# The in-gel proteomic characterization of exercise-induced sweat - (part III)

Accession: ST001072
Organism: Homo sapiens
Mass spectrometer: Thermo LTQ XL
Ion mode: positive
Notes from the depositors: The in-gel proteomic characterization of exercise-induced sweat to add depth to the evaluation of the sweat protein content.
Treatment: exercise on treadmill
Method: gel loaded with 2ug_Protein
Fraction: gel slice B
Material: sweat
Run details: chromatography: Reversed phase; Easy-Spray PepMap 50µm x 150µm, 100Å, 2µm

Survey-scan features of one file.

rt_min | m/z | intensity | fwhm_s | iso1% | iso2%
54.45 | 1261.026 | 7.9e3 | 102 | - | -
54.45 | 1208.572 | 7.2e3 | 101 | - | -
54.60 | 1332.825 | 1.3e4 | 159 | - | -
54.60 | 1027.641 | 8.8e3 | 33 | - | -
54.60 | 1207.093 | 8.3e3 | 67 | - | -
54.73 | 1203.096 | 1.4e4 | 109 | - | -
54.73 | 927.151 | 1.1e4 | 100 | - | -
54.73 | 1234.093 | 1.0e4 | 59 | - | -
54.73 | 1521.737 | 8.6e3 | 84 | - | -
54.87 | 1141.458 | 1.1e4 | 50 | - | -
55.01 | 1139.333 | 8.0e3 | 59 | - | -
55.15 | 785.265 | 1.5e4 | 209 | - | -
55.15 | 1168.726 | 1.3e4 | 50 | - | -
55.15 | 1694.310 | 1.2e4 | 59 | - | -
55.30 | 1167.584 | 1.6e4 | 59 | 73 | -
55.30 | 785.097 | 1.5e4 | 126 | - | -
55.30 | 1187.233 | 1.5e4 | 84 | - | -
55.30 | 1555.780 | 1.2e4 | 42 | - | -
55.57 | 1055.430 | 1.3e4 | 100 | - | -
55.57 | 929.984 | 1.1e4 | 126 | - | -
55.57 | 1204.608 | 7.4e3 | 49 | - | -
55.71 | 1302.237 | 1.0e4 | 66 | - | -
55.71 | 1115.982 | 9.3e3 | 66 | - | -
55.85 | 1442.625 | 1.6e4 | 41 | - | -
55.85 | 1332.683 | 1.3e4 | 83 | - | -
55.85 | 673.085 | 1.2e4 | 108 | - | -
55.85 | 1207.349 | 7.9e3 | 100 | - | -
55.85 | 942.316 | 6.7e3 | 67 | - | -
55.85 | 928.486 | 6.6e3 | 75 | - | -
55.99 | 1168.476 | 9.4e3 | 115 | - | -
55.99 | 1039.313 | 6.3e3 | 41 | - | -
55.99 | 577.125 | 6.0e3 | 90 | - | -
56.26 | 1155.718 | 1.5e4 | 82 | - | -
56.26 | 1186.732 | 1.2e4 | 66 | - | -
56.26 | 431.084 | 6.0e3 | 42 | - | -
56.40 | 924.982 | 7.2e3 | 58 | - | -
56.82 | 1027.419 | 1.3e4 | 49 | - | -
56.82 | 1047.613 | 1.1e4 | 56 | - | -
56.82 | 927.151 | 1.1e4 | 56 | - | -
56.82 | 1048.841 | 9.4e3 | 82 | - | -
56.82 | 1692.919 | 7.3e3 | 90 | - | -
56.82 | 1333.824 | 6.0e3 | 50 | - | -
56.82 | 504.106 | 5.7e3 | 58 | - | -
57.08 | 1138.828 | 6.9e3 | 49 | - | -
57.22 | 1136.581 | 7.8e3 | 65 | - | -
57.35 | 689.383 | 1.8e4 | 57 | - | -
57.35 | 1187.232 | 1.0e4 | 90 | - | -
57.35 | 964.932 | 9.5e3 | 65 | - | -
57.49 | 964.532 | 1.7e4 | 65 | - | -
57.62 | 689.526 | 1.5e4 | 73 | - | -
57.62 | 688.953 | 1.3e4 | 41 | - | -
58.87 | 352.339 | 1.5e4 | 30 | - | -
59.01 | 367.246 | 2.6e3 | 32 | - | -
59.28 | 670.422 | 5.5e3 | 49 | - | -
59.28 | 664.463 | 2.7e3 | 42 | - | -
59.28 | 559.384 | 2.1e3 | 34 | - | -
59.42 | 854.584 | 1.4e4 | 34 | - | -
59.42 | 373.294 | 1.4e4 | 42 | - | -
59.42 | 750.505 | 9.1e3 | 34 | - | -
59.42 | 881.581 | 7.6e3 | 25 | - | -
59.42 | 898.609 | 6.5e3 | 25 | 49 | -
59.42 | 942.635 | 3.6e3 | 25 | - | -
59.42 | 432.342 | 1.6e3 | 25 | - | -
59.56 | 926.605 | 4.1e3 | 42 | - | -
59.56 | 573.398 | 2.4e3 | 25 | - | -
59.70 | 910.578 | 1.0e4 | 51 | - | -
59.70 | 755.455 | 4.3e3 | 25 | - | -
59.70 | 623.376 | 2.0e3 | 41 | - | -
59.84 | 561.396 | 6.7e3 | 25 | - | -
59.84 | 605.423 | 3.8e3 | 33 | - | -
59.99 | 736.522 | 4.0e3 | 33 | - | -
60.12 | 375.310 | 1.4e4 | 32 | - | -
60.12 | 810.558 | 8.5e3 | 25 | - | -
60.12 | 834.614 | 7.6e3 | 25 | - | -
60.12 | 440.267 | 7.1e3 | 32 | - | -
60.12 | 1072.308 | 6.8e3 | 32 | 104 | 108
60.12 | 678.479 | 5.7e3 | 32 | - | -
60.12 | 392.337 | 5.3e3 | 25 | - | -
60.12 | 854.584 | 5.2e3 | 47 | - | -
60.12 | 790.589 | 5.1e3 | 25 | - | -
60.12 | 767.534 | 5.1e3 | 32 | - | -
60.12 | 619.438 | 4.9e3 | 41 | - | -
60.12 | 705.476 | 4.4e3 | 32 | - | -
60.12 | 749.504 | 4.3e3 | 32 | - | -
60.12 | 634.453 | 3.5e3 | 25 | - | -
60.12 | 369.125 | 3.3e3 | 25 | - | -
60.12 | 794.526 | 2.9e3 | 41 | - | -
60.12 | 677.479 | 2.9e3 | 33 | - | -
60.12 | 752.520 | 2.3e3 | 25 | - | -
60.12 | 359.279 | 2.0e3 | 50 | - | -
60.12 | 361.270 | 1.9e3 | 25 | - | -
60.25 | 381.279 | 1.7e4 | 38 | - | -
60.25 | 437.193 | 1.1e4 | 40 | - | -
60.25 | 613.372 | 9.0e3 | 31 | - | -
60.25 | 746.563 | 6.9e3 | 32 | - | -
60.25 | 411.123 | 6.0e3 | 31 | - | -
60.25 | 531.144 | 5.9e3 | 31 | - | -
60.25 | 607.175 | 4.0e3 | 24 | - | -
60.38 | 353.217 | 5.1e3 | 45 | - | -
60.38 | 730.567 | 4.1e3 | 30 | - | -
60.50 | 596.355 | 1.7e4 | 30 | - | -
60.50 | 385.243 | 1.5e4 | 30 | - | -
60.50 | 367.232 | 1.2e4 | 30 | - | -
60.50 | 455.336 | 8.9e3 | 30 | - | -
60.50 | 411.259 | 8.1e3 | 30 | - | -
60.50 | 415.320 | 7.1e3 | 30 | - | -
60.50 | 429.269 | 6.1e3 | 30 | - | -
60.50 | 381.248 | 5.9e3 | 30 | - | -
60.63 | 372.100 | 1.6e4 | 30 | - | -
60.63 | 1078.745 | 1.1e4 | 30 | 76 | -
60.63 | 373.097 | 1.1e4 | 37 | - | -
60.63 | 425.325 | 4.5e3 | 46 | - | -
60.75 | 441.321 | 1.3e4 | 53 | - | -
60.75 | 355.224 | 4.5e3 | 45 | - | -
60.75 | 373.080 | 4.0e3 | 37 | - | -
60.88 | 1116.380 | 1.4e4 | 41 | - | -
61.01 | 1116.179 | 1.6e4 | 41 | - | -
61.01 | 1116.581 | 1.2e4 | 49 | - | -
61.01 | 930.485 | 8.0e3 | 41 | - | -
61.57 | 1048.307 | 1.6e4 | 53 | - | -
61.71 | 1333.399 | 1.9e4 | 24 | - | -
61.71 | 1238.633 | 1.8e4 | 24 | - | -
61.71 | 908.467 | 1.6e4 | 40 | 139 | -
61.71 | 1048.686 | 1.5e4 | 32 | - | -
61.71 | 1333.827 | 1.5e4 | 48 | - | -
61.71 | 908.667 | 1.4e4 | 37 | - | -
61.71 | 1036.867 | 1.4e4 | 32 | 167 | -
61.71 | 1167.353 | 1.3e4 | 37 | - | -
61.71 | 1238.817 | 1.3e4 | 37 | - | -
61.71 | 1238.996 | 1.3e4 | 32 | - | -
61.71 | 972.714 | 1.2e4 | 40 | - | -
61.71 | 1048.537 | 1.2e4 | 40 | - | -
61.71 | 972.641 | 1.2e4 | 53 | 141 | -
61.71 | 1047.457 | 1.1e4 | 32 | - | -
61.71 | 933.483 | 9.1e3 | 40 | - | -
61.71 | 1047.688 | 9.0e3 | 24 | - | -
61.71 | 901.863 | 6.0e3 | 73 | - | -
61.84 | 851.812 | 1.9e4 | 32 | - | -
61.84 | 1048.610 | 1.9e4 | 24 | - | -
61.84 | 1333.684 | 1.9e4 | 32 | - | -
61.84 | 1362.598 | 1.7e4 | 40 | - | -
61.84 | 1048.076 | 1.7e4 | 23 | - | -
61.84 | 973.857 | 1.7e4 | 40 | - | -
61.84 | 1134.914 | 1.5e4 | 40 | - | -
61.84 | 852.002 | 1.4e4 | 40 | - | -
61.84 | 909.464 | 1.4e4 | 40 | - | -
61.84 | 908.733 | 1.3e4 | 40 | - | -
61.84 | 1513.777 | 1.3e4 | 48 | - | -
61.84 | 1037.089 | 1.2e4 | 48 | 248 | -
61.84 | 851.626 | 1.2e4 | 53 | - | -
61.84 | 1140.162 | 1.0e4 | 40 | - | -
61.84 | 1513.664 | 7.2e3 | 40 | - | -
62.31 | 374.903 | 5.3e2 | 34 | - | -
62.40 | 352.339 | 9.9e2 | 36 | - | -
62.63 | 637.094 | 9.0e2 | 70 | - | -
62.63 | 371.944 | 5.8e2 | 30 | - | -
62.70 | 669.175 | 5.8e2 | 32 | - | -
62.76 | 744.194 | 6.5e2 | 39 | - | -
62.76 | 392.841 | 5.4e2 | 24 | - | -
62.76 | 352.871 | 4.6e2 | 18 | - | -
62.79 | 476.381 | 5.7e2 | 38 | - | -
62.84 | 682.229 | 8.0e2 | 42 | - | -
62.91 | 799.185 | 8.0e2 | 36 | 62 | -
62.91 | 350.810 | 6.0e2 | 57 | - | -
62.91 | 374.830 | 5.6e2 | 28 | - | -
62.96 | 433.082 | 7.8e2 | 64 | - | -
62.96 | 412.792 | 4.9e2 | 34 | - | -
63.03 | 350.788 | 8.2e2 | 61 | - | -
63.03 | 755.249 | 6.7e2 | 24 | - | -
63.21 | 448.099 | 5.9e2 | 28 | - | -
63.40 | 522.135 | 8.8e2 | 72 | - | -
63.44 | 351.895 | 7.7e2 | 72 | - | -
